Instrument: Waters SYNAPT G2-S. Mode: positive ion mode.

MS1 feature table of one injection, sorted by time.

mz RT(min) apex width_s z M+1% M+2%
380.0938 0.77 3.9e5 13 - - -
364.1202 0.77 1.3e5 13 - - -
203.0522 0.77 5.3e4 29 - - -
118.0861 0.77 4.3e4 17 - - -
156.0419 0.77 1.1e4 26 - - -
130.0497 0.77 1.1e4 13 - - -
544.1335 0.86 7.4e4 17 - - -
246.1808 0.86 5.0e4 17 - - -
402.0188 0.86 1.4e4 17 - - -
527.1555 1.00 2.7e5 16 1 17 4
250.0930 1.00 1.9e4 21 - - -
399.1424 1.00 1.1e4 12 - - -
203.1497 1.00 8.2e3 21 - - -
186.1057 1.06 3.2e4 17 1 11 -
588.1871 1.06 2.5e4 21 1 26 -
230.0952 1.06 1.8e4 17 - - -
160.1331 1.06 1.3e4 12 - - -
144.1018 1.06 8.5e3 21 - - -
348.0693 1.12 3.3e5 24 1 11 2
136.0618 1.12 1.4e5 24 1 6 -
158.1175 1.12 1.7e4 21 - - -
386.0237 1.12 1.5e4 21 - - -
204.1227 1.12 1.2e4 21 - - -
370.0509 1.20 4.0e4 24 1 11 -
152.0567 1.20 1.7e4 29 1 6 -
392.0323 1.20 8.4e3 34 1 15 -
137.0458 1.26 2.6e5 25 1 5 -
159.0277 1.26 1.0e4 33 - - -
535.1613 1.26 1.0e4 22 1 23 16
404.1736 1.26 9.1e3 12 - - -
119.0352 1.26 8.6e3 29 - - -
386.0454 1.26 8.0e3 29 1 16 -
267.1445 1.35 2.0e4 17 - - -
371.0353 1.35 1.1e4 25 1 13 -
120.0808 1.41 1.7e5 24 1 8 -
103.0543 1.41 2.2e4 24 1 10 -
136.0756 1.41 1.5e4 29 1 10 -
166.0862 1.41 1.1e4 24 - - -
110.0349 1.41 1.0e4 24 - - -
119.0491 1.41 1.0e4 29 1 15 -
153.0408 1.49 3.5e4 21 - - -
310.1276 1.49 9.7e3 51 1 21 -
312.1155 1.55 1.7e4 24 1 15 -
290.1338 1.55 1.3e4 21 1 18 -
161.0919 1.55 8.7e3 21 - - -
426.9895 1.61 2.0e4 38 1 14 -
424.0998 1.61 1.7e4 29 1 16 7
664.1126 1.61 9.5e3 37 1 25 -
446.0816 1.61 8.5e3 25 1 14 -
652.0491 1.61 7.8e3 29 1 26 -
123.0556 1.69 6.3e5 17 1 6 -
267.0574 1.69 6.2e4 26 1 10 -
261.1438 1.75 7.9e4 17 1 13 -
248.1488 1.75 4.3e4 26 1 13 -
404.1733 1.75 3.2e4 17 - - -
360.1838 1.75 1.4e4 21 - - -
306.1538 1.75 1.3e4 22 1 14 -
679.1010 1.75 9.0e3 43 1 28 -
240.1017 1.83 1.5e4 29 1 14 -
673.0876 1.83 1.3e4 38 - - -
651.1102 1.89 1.4e5 29 1 23 17
613.1562 1.97 1.6e6 29 1 23 11
635.1383 1.97 5.5e5 29 1 22 12
484.1143 1.97 2.6e5 29 1 17 10
355.0730 1.97 1.7e5 26 1 13 8
130.0500 1.97 1.4e5 26 1 5 1
298.5689 1.97 5.6e4 26 2 26 -
538.1246 1.97 5.1e4 26 1 21 12
409.0830 1.97 3.8e4 26 1 16 11
666.0678 1.97 2.9e4 29 1 64 25
231.0432 1.97 2.7e4 26 1 12 5
595.1458 1.97 1.9e4 29 1 33 16
242.5613 1.97 1.6e4 26 2 21 -
506.0961 1.97 1.0e4 29 1 20 14
177.0328 1.97 1.0e4 29 - - -
381.0851 1.97 8.5e3 43 1 16 12
669.0748 1.97 7.7e3 29 1 37 38
307.0822 2.03 1.8e5 26 2 25 -
308.0874 2.03 6.3e4 26 1 10 4
275.5665 2.03 4.9e4 26 2 25 -
267.1445 2.03 4.4e4 12 1 12 -
359.2026 2.03 2.9e4 21 1 16 3
657.1194 2.03 2.5e4 38 - - -
269.5665 2.03 2.1e4 26 2 27 -
243.0430 2.03 2.1e4 26 1 17 -
257.0763 2.03 1.8e4 29 1 14 -
326.0553 2.03 1.5e4 33 2 24 -
290.0556 2.03 1.3e4 26 2 24 -
235.0202 2.03 1.1e4 26 1 11 8
179.0484 2.03 1.1e4 29 1 9 -
316.1355 2.23 1.0e4 29 1 11 -
258.1331 2.23 1.0e4 33 1 11 -
280.0919 2.23 9.2e3 37 1 12 -
218.1384 2.32 7.7e3 29 - - -
775.2081 2.38 2.5e4 29 1 33 16
370.0972 2.38 1.4e4 24 2 38 -
379.1024 2.46 2.4e4 24 2 31 -
797.1897 2.46 1.3e4 29 1 35 22
346.0869 2.46 1.2e4 24 2 30 -
232.1539 2.46 1.1e4 49 1 14 -
385.1272 2.52 1.6e5 17 1 16 5
136.0618 2.52 1.5e5 17 1 6 -
407.1090 2.52 8.4e4 17 1 17 -
276.1434 2.52 3.7e4 41 1 11 -
250.0737 2.52 3.0e4 17 1 12 -
134.0270 2.52 1.8e4 17 - - -
429.0904 2.52 1.6e4 17 1 18 -
284.0802 2.52 1.4e4 17 - - -
170.0650 2.52 1.4e4 12 2 16 -
423.0786 2.52 1.0e4 20 - - -
160.0755 2.71 2.1e4 17 - - -
313.0509 2.71 1.9e4 29 1 15 -
137.0459 2.86 9.5e5 20 1 5 -
291.0693 2.86 9.0e5 20 1 10 1
559.1483 2.86 6.4e5 17 1 21 4
159.0277 2.86 2.2e5 20 1 5 -
307.0431 2.86 1.3e5 20 1 10 8
422.0999 2.86 2.5e4 13 - - -
119.0351 2.86 2.4e4 20 - - -
654.1823 2.86 2.2e4 17 1 29 -
269.0873 2.86 2.1e4 17 - - -
110.0350 2.86 1.9e4 20 - - -
356.0789 2.86 1.7e4 17 - - -
290.0589 2.86 1.3e4 17 - - -
224.0383 2.86 1.2e4 17 - - -
574.1588 2.86 1.2e4 17 1 27 -
581.1297 2.86 1.2e4 20 1 30 -
220.9978 2.86 1.1e4 20 - - -
590.0775 2.86 1.0e4 17 - - -
621.1185 2.86 9.6e3 20 - - -
262.9856 2.86 7.9e3 20 - - -
152.0566 2.94 4.1e4 20 - - -
306.0799 2.94 1.9e4 20 - - -
588.1069 3.00 1.8e4 12 - - -
262.1643 3.00 1.7e4 17 1 14 -
348.0689 3.06 1.5e4 16 1 14 -
365.1039 3.06 7.9e3 62 - - -
292.2010 3.14 2.1e4 17 - - -
367.1486 3.14 1.8e4 17 1 21 -
453.1210 3.20 3.2e5 13 1 16 -
469.0951 3.20 5.9e4 13 - - -
120.0808 3.28 3.9e5 22 1 8 -
103.0543 3.28 4.9e4 22 1 9 -
210.0497 3.28 2.8e4 22 1 10 -
166.0861 3.28 1.9e4 22 1 13 -
615.1718 3.28 1.2e4 17 - - -
217.1044 3.28 7.9e3 22 - - -
250.0931 3.34 2.5e5 17 1 11 -
136.0619 3.34 1.2e5 17 1 6 -
153.0406 3.34 1.1e5 12 - - -
588.1071 3.34 4.3e4 17 1 21 -
417.2438 3.34 3.4e4 24 1 20 -
610.0887 3.34 2.3e4 26 1 20 -
110.0349 3.34 9.9e3 17 - - -
668.1526 3.42 1.1e4 16 - - -
401.2127 3.48 2.1e4 17 - - -
476.2750 3.48 1.4e4 17 2 58 -
487.2652 3.48 8.0e3 26 2 40 -
350.2170 3.48 7.9e3 12 - - -
188.0704 3.54 1.8e5 16 1 11 -
146.0601 3.54 9.6e4 16 1 9 1
464.0790 3.54 3.1e4 21 1 16 -
144.0808 3.54 2.8e4 16 1 11 -
118.0651 3.54 2.6e4 16 1 9 -
249.0604 3.54 1.5e4 16 1 13 -
170.0598 3.54 1.3e4 16 1 13 -
227.0785 3.54 1.1e4 16 - - -
486.0609 3.54 8.2e3 17 - - -
310.1276 3.63 3.8e4 17 1 18 -
412.2459 3.63 1.3e4 26 2 43 -
350.1199 3.63 1.0e4 14 - - -
404.1598 3.69 1.9e5 17 1 19 -
382.1780 3.69 6.9e4 21 - - -
459.1456 3.69 5.9e4 14 - - -
588.1877 3.69 5.0e4 14 - - -
286.0845 3.69 2.2e4 14 - - -
130.0499 3.69 2.1e4 29 - - -
257.0812 3.69 8.1e3 14 - - -
317.0920 3.69 7.9e3 12 - - -
292.1171 3.69 7.8e3 17 - - -
329.1957 3.77 1.4e4 36 - - -
250.0933 4.03 6.9e5 12 - - -
136.0620 4.03 3.0e5 12 1 5 -
550.1242 4.11 3.7e4 17 1 24 -
242.0995 4.11 2.0e4 17 - - -
404.1599 4.17 3.1e5 14 1 18 5
382.1781 4.17 1.5e5 14 1 19 -
338.1888 4.17 7.5e4 14 1 17 -
420.1332 4.17 4.2e4 22 1 22 -
232.1540 4.17 2.7e4 21 - - -
185.0976 4.17 1.5e4 26 - - -
186.1053 4.17 1.4e4 17 1 12 -
317.0924 4.17 1.2e4 34 - - -
217.1039 4.26 2.6e4 17 - - -
173.1285 4.26 1.5e4 12 - - -
368.0928 4.32 3.4e4 17 - - -
252.0724 4.32 2.4e4 17 - - -
390.0745 4.32 1.7e4 17 - - -
239.0512 4.32 1.3e4 14 - - -
249.0604 4.40 2.6e4 16 - - -
142.0651 4.40 8.9e3 16 - - -
188.0703 4.46 4.0e5 12 1 11 -
146.0600 4.46 2.2e5 12 1 8 -
144.0807 4.46 6.6e4 12 - - -
118.0651 4.46 6.2e4 12 - - -
612.2953 4.46 2.8e4 17 - - -
170.0599 4.46 2.7e4 12 - - -
227.0786 4.46 2.1e4 12 - - -
159.0915 4.46 1.1e4 12 - - -
143.0727 4.46 1.1e4 12 - - -
132.0808 4.46 9.3e3 12 - - -
824.1087 4.46 9.2e3 33 1 29 -
839.0724 4.46 8.6e3 38 1 53 14
207.1124 4.46 7.7e3 17 - - -
261.1300 4.52 2.5e4 12 - - -
830.1236 4.52 8.2e3 55 1 37 -
664.1684 4.61 1.9e5 21 1 23 -
417.2437 4.61 8.3e4 17 - - -
786.1603 4.61 5.4e4 43 1 30 7
808.1423 4.61 3.6e4 43 1 31 9
439.0991 4.61 3.5e4 47 1 23 4
348.0691 4.61 3.2e4 55 1 13 -
437.1504 4.61 1.3e4 14 - - -
439.2253 4.61 1.0e4 25 - - -
302.1955 4.61 8.1e3 12 - - -
593.0566 4.67 2.7e4 17 - - -
592.8064 4.67 1.9e4 12 2 101 -
530.2798 4.89 1.8e4 21 - - -
229.1541 4.96 1.1e4 21 1 15 -
116.0705 4.96 8.7e3 25 - - -
675.7719 5.02 4.6e4 30 2 72 -
664.7810 5.02 4.2e4 25 2 77 -
615.3459 5.02 3.4e4 21 - - -
207.1125 5.02 2.4e4 16 - - -
687.7706 5.02 1.7e4 21 2 66 -
347.2141 5.02 9.6e3 30 - - -
261.1305 5.10 4.9e4 21 - - -
246.1693 5.16 8.2e3 17 - - -
136.0620 5.31 4.2e5 14 - - -
298.0960 5.31 3.8e5 14 - - -
305.1573 5.39 4.5e4 16 - - -
622.3207 5.45 2.4e4 12 - - -
622.0700 5.45 1.8e4 17 2 89 -
279.6851 5.45 1.4e4 21 2 33 -
658.8340 5.45 8.8e3 42 2 64 -
295.0931 5.51 3.3e4 16 - - -
530.7696 5.51 1.2e4 21 2 67 -
654.3350 5.51 9.0e3 16 - - -
246.1694 5.74 3.2e4 17 - - -
279.0925 5.74 7.8e3 518 - - -
305.1572 5.80 1.1e5 17 - - -
492.1442 5.80 1.0e4 17 - - -
622.3212 5.95 2.3e4 21 - - -
622.0706 5.95 1.7e4 12 - - -
511.2659 5.95 1.0e4 25 2 66 -
432.0854 6.01 4.5e4 16 - - -
786.1607 6.01 3.5e4 26 1 30 8
348.0692 6.01 2.4e4 30 1 13 -
439.0992 6.01 2.1e4 35 1 19 -
808.1423 6.01 1.6e4 26 1 36 10
136.0616 6.01 1.3e4 30 - - -
435.2043 6.15 5.2e4 14 1 25 -
684.6706 6.15 8.9e3 14 3 127 -
457.1851 6.15 8.6e3 22 - - -
457.1092 6.24 9.5e3 14 - - -
285.0974 6.30 2.0e4 51 1 17 -
727.3709 6.50 9.6e3 33 - - -
505.7728 6.73 1.1e4 21 2 64 -
377.1442 6.88 6.3e4 12 1 19 -
399.1260 6.88 3.8e4 12 - - -
630.9232 6.94 1.2e4 17 - - -
663.0514 6.94 1.2e4 21 - - -
525.7702 6.94 9.1e3 17 2 41 -
773.3928 6.94 8.3e3 21 - - -
630.7216 7.00 1.2e4 17 - - -
808.1426 7.00 9.2e3 42 - - -
631.1233 7.00 7.9e3 17 - - -
777.8787 7.08 3.2e4 33 2 59 -
777.6278 7.08 2.1e4 33 2 133 -
663.3369 7.14 9.4e3 30 1 20 -
605.3062 7.29 4.2e4 14 1 25 6
234.1483 7.29 2.0e4 17 - - -
616.2963 7.29 1.5e4 21 - - -
517.2637 7.29 9.6e3 21 2 74 -
517.5122 7.29 9.5e3 21 - - -
793.3775 7.29 8.6e3 42 - - -
617.3133 7.29 7.8e3 17 - - -
689.6827 7.29 7.7e3 17 - - -
758.9659 7.37 6.3e4 30 - - -
758.7667 7.37 5.8e4 26 1 11 -
759.1662 7.37 4.6e4 39 - - -
759.3662 7.37 3.0e4 47 - - -
758.5665 7.43 3.2e4 21 1 41 -
742.3490 7.43 1.3e4 33 1 54 -
629.8216 7.43 1.0e4 21 2 86 -
660.7675 7.58 2.7e5 26 - - -
679.0612 7.58 1.7e5 26 - - -
679.2046 7.58 1.6e5 26 - - -
678.9183 7.58 1.4e5 26 - - -
770.5610 7.58 1.2e5 26 - - -
661.1973 7.58 1.0e5 26 - - -
660.4812 7.58 8.9e4 23 - - -
792.0709 7.58 8.6e4 26 - - -
679.4908 7.58 7.6e4 26 - - -
791.9043 7.58 6.8e4 26 3 117 -
661.3399 7.58 6.2e4 34 - - -
709.9292 7.58 6.1e4 26 - - -
792.4050 7.58 6.0e4 26 - - -
771.2289 7.58 5.6e4 23 - - -
678.7751 7.58 5.5e4 26 - - -
709.7862 7.58 4.7e4 26 - - -
770.3937 7.58 4.7e4 26 - - -
679.6341 7.58 3.7e4 26 - - -
710.3583 7.58 2.9e4 26 - - -
546.6198 7.58 2.9e4 26 - - -
546.7866 7.58 2.5e4 23 - - -
658.8339 7.58 2.2e4 26 2 77 -
709.6430 7.58 2.2e4 26 - - -
621.3138 7.58 1.9e4 26 - - -
666.3297 7.58 1.9e4 14 1 37 -
621.4403 7.58 1.8e4 23 - - -
671.2013 7.58 1.6e4 34 - - -
782.3993 7.58 1.0e4 23 - - -
702.0714 7.58 9.5e3 23 - - -
637.3072 7.64 1.4e4 14 - - -
621.1889 7.64 1.2e4 30 - - -
671.3443 7.64 8.8e3 26 - - -
619.0639 7.64 8.4e3 26 - - -
619.3147 7.64 8.0e3 30 - - -
684.0613 7.73 1.5e4 30 - - -
702.3555 7.73 1.1e4 35 1 32 28
797.9037 7.73 1.0e4 23 2 59 -
660.9106 7.79 2.4e5 26 - - -
660.6241 7.79 2.0e5 26 - - -
661.0540 7.79 1.7e5 26 - - -
770.7276 7.79 1.5e5 26 - - -
770.8955 7.79 1.3e5 26 - - -
679.3483 7.79 1.2e5 26 - - -
578.2975 7.79 1.1e5 26 - - -
578.4229 7.79 9.8e4 26 - - -
771.0620 7.79 9.3e4 26 - - -
578.1719 7.79 8.8e4 26 2 45 -
594.3046 7.79 6.9e4 26 - - -
578.5484 7.79 6.7e4 26 - - -
594.4301 7.79 6.1e4 26 - - -
578.0469 7.79 3.8e4 23 - - -
771.3967 7.79 2.9e4 26 - - -
661.4832 7.79 2.6e4 23 - - -
642.3309 7.79 2.3e4 26 - - -
578.7984 7.79 2.2e4 26 - - -
782.7334 7.79 1.1e4 18 - - -
566.1703 7.79 1.0e4 16 - - -
695.3525 7.79 8.9e3 30 - - -
681.3484 7.79 8.7e3 21 - - -
565.5994 7.87 2.7e4 21 3 131 -
689.3496 7.87 1.1e4 21 - - -
641.3089 7.87 9.3e3 26 - - -
646.7648 7.93 1.2e4 17 - - -
681.2083 7.93 8.8e3 17 - - -
759.3665 7.99 5.8e4 25 - - -
758.7639 7.99 4.2e4 25 - - -
759.5659 7.99 3.0e4 25 - - -
592.8025 7.99 8.9e3 21 - - -
677.3414 7.99 8.8e3 25 - - -
777.8792 8.08 6.2e4 17 - - -
758.9654 8.14 8.9e4 21 - - -
759.1659 8.14 7.9e4 21 - - -
637.3095 8.14 2.0e4 17 - - -
793.3777 8.14 1.7e4 17 - - -
793.1761 8.14 1.4e4 17 - - -
793.7773 8.14 7.7e3 17 - - -
793.5769 8.22 1.1e4 22 - - -
841.1030 8.28 1.2e4 21 3 143 -
656.3253 8.37 9.9e3 21 - - -
796.9023 8.49 1.5e4 26 2 100 -
848.3970 8.72 1.2e4 26 - - -
729.3633 8.72 9.1e3 21 - - -
779.3908 8.86 8.5e3 16 - - -
585.2861 8.93 1.5e4 17 - - -
532.4387 8.93 1.0e4 12 3 57 -
638.9251 8.93 8.4e3 16 - - -
638.7250 8.93 8.3e3 16 - - -
273.1665 8.99 1.1e4 16 - - -
750.5958 9.07 3.3e4 14 - - -
750.3954 9.07 2.9e4 14 - - -
750.7953 9.07 2.0e4 14 - - -
750.9958 9.07 1.4e4 14 - - -
752.3641 9.36 7.7e3 16 1 60 -
779.3855 9.57 1.5e4 21 - - -
833.3992 9.57 1.4e4 18 - - -
735.4014 9.63 2.6e4 18 - - -
770.3755 9.71 5.6e4 26 - - -
809.0443 9.71 5.1e4 18 - - -
809.0922 9.71 3.4e4 18 - - -
735.3583 9.71 2.1e4 27 - - -
756.3709 9.71 1.8e4 40 - - -
767.3733 9.71 1.5e4 45 - - -
845.4146 9.71 1.3e4 18 - - -
808.3871 9.71 1.1e4 18 1 59 -
798.3916 9.71 9.2e3 40 - - -
